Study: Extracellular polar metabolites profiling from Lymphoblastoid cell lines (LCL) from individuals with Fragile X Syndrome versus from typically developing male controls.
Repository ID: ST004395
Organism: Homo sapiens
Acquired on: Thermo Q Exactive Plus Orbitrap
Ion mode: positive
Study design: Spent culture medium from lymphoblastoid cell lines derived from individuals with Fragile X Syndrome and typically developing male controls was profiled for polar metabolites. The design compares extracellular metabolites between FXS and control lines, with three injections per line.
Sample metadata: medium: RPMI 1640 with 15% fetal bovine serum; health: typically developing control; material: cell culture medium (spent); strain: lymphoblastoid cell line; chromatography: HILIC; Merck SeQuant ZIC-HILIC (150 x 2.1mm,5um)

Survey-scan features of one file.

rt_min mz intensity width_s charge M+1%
8.18 296.065 6.5e5 16 - -
8.18 198.097 4.7e5 17 - -
8.21 152.032 1.9e6 24 1 7
8.23 229.118 2.5e6 14 1 11
8.23 126.022 1.2e6 14 - -
8.23 130.039 7.7e5 14 - -
8.23 357.107 5.6e5 16 - -
8.23 93.045 5.4e5 48 - -
8.23 130.058 4.7e5 17 - -
8.26 79.042 6.4e5 16 - -
8.26 371.046 5.4e5 17 - -
8.28 84.045 1.1e8 11 1 4
8.28 130.159 4.1e6 13 - -
8.28 130.045 3.6e6 10 - -
8.28 147.082 2.5e6 17 1 5
8.28 80.050 1.0e6 14 - -
8.28 130.043 1.0e6 13 - -
8.28 85.029 9.7e5 18 - -
8.28 147.068 9.3e5 16 - -
8.28 130.041 8.6e5 8 - -
8.28 130.064 7.9e5 11 - -
8.28 130.059 7.0e5 13 - -
8.28 147.088 6.2e5 10 - -
8.30 148.079 2.4e7 16 1 2
8.30 171.076 1.3e7 16 1 10
8.30 101.071 1.2e7 14 1 4
8.30 102.055 2.6e6 10 1 6
8.33 130.050 4.6e8 16 1 6
8.33 147.076 4.4e8 14 1 0
8.33 148.073 3.3e6 16 - -
8.33 146.081 2.0e6 13 - -
8.33 131.047 1.8e6 10 - -
8.33 173.092 1.4e6 13 - -
8.33 128.071 1.1e6 17 - -
8.33 349.064 1.0e6 13 - -
8.33 84.048 7.3e5 8 - -
8.33 156.066 7.3e5 13 - -
8.33 112.039 5.9e5 14 - -
8.33 244.022 5.6e5 17 - -
8.33 110.060 5.2e5 30 - -
8.33 85.042 4.9e5 16 - -
8.35 190.118 7.6e5 23 - -
8.37 146.092 3.1e6 10 - -
8.37 177.123 8.3e5 14 - -
8.37 286.151 5.4e5 13 - -
8.40 72.081 2.3e6 7 - -
8.40 147.071 1.4e6 9 - -
8.40 116.034 7.6e5 16 - -
8.42 133.061 1.2e7 11 1 6
8.42 454.109 8.0e5 16 1 25
8.44 74.097 1.2e7 11 - -
8.44 87.056 2.0e6 14 - -
8.44 104.107 1.8e6 14 - -
8.47 191.040 1.1e6 18 - -
8.47 317.095 4.8e5 11 - -
8.49 131.053 4.1e6 6 - -
8.52 155.043 1.3e6 10 - -
8.52 177.025 9.9e5 10 - -
8.52 178.058 7.8e5 14 - -
8.56 96.081 1.7e6 47 - -
8.56 132.102 1.1e6 31 - -
8.59 88.076 7.2e6 22 - -
8.59 113.107 6.7e6 164 - -
8.59 72.081 2.7e6 13 - -
8.59 98.097 7.1e5 48 1 8
8.61 86.060 9.0e5 26 - -
8.61 100.112 5.2e5 147 - -
8.64 249.095 1.6e6 13 1 9
8.64 365.105 7.2e5 27 1 15
8.66 227.114 1.5e7 11 1 10
8.66 74.097 1.4e7 23 1 6
8.66 115.123 3.3e6 58 - -
8.66 102.055 3.3e6 6 - -
8.66 171.149 2.5e6 105 - -
8.66 87.092 9.9e5 118 - -
8.66 210.087 8.7e5 11 1 9
8.66 104.071 5.7e5 26 - -
8.68 175.071 2.2e6 11 1 8
8.71 156.077 3.5e7 41 1 7
8.71 110.071 1.2e7 46 1 6
8.71 106.050 4.1e6 14 1 4
8.71 242.077 4.0e6 11 1 10
8.71 192.024 1.2e6 16 1 6
8.71 95.061 6.5e5 61 - -
8.73 84.045 1.6e7 13 - -
8.73 118.061 2.7e6 7 - -
8.75 148.060 5.4e7 13 1 6
8.75 102.055 4.5e6 10 1 6
8.75 72.081 2.7e6 68 - -
8.75 132.102 1.2e6 153 - -
8.80 118.061 2.8e6 7 1 4
8.80 199.044 1.9e6 13 1 5
8.83 113.071 9.7e5 14 - -
8.83 88.040 7.3e5 26 - -
8.83 214.059 4.9e5 16 - -
8.85 159.076 8.9e6 14 1 7
8.85 176.103 7.8e6 14 1 6
8.85 198.085 4.2e6 16 1 7
8.85 184.073 1.3e6 13 1 7
8.85 70.066 6.2e5 103 - -
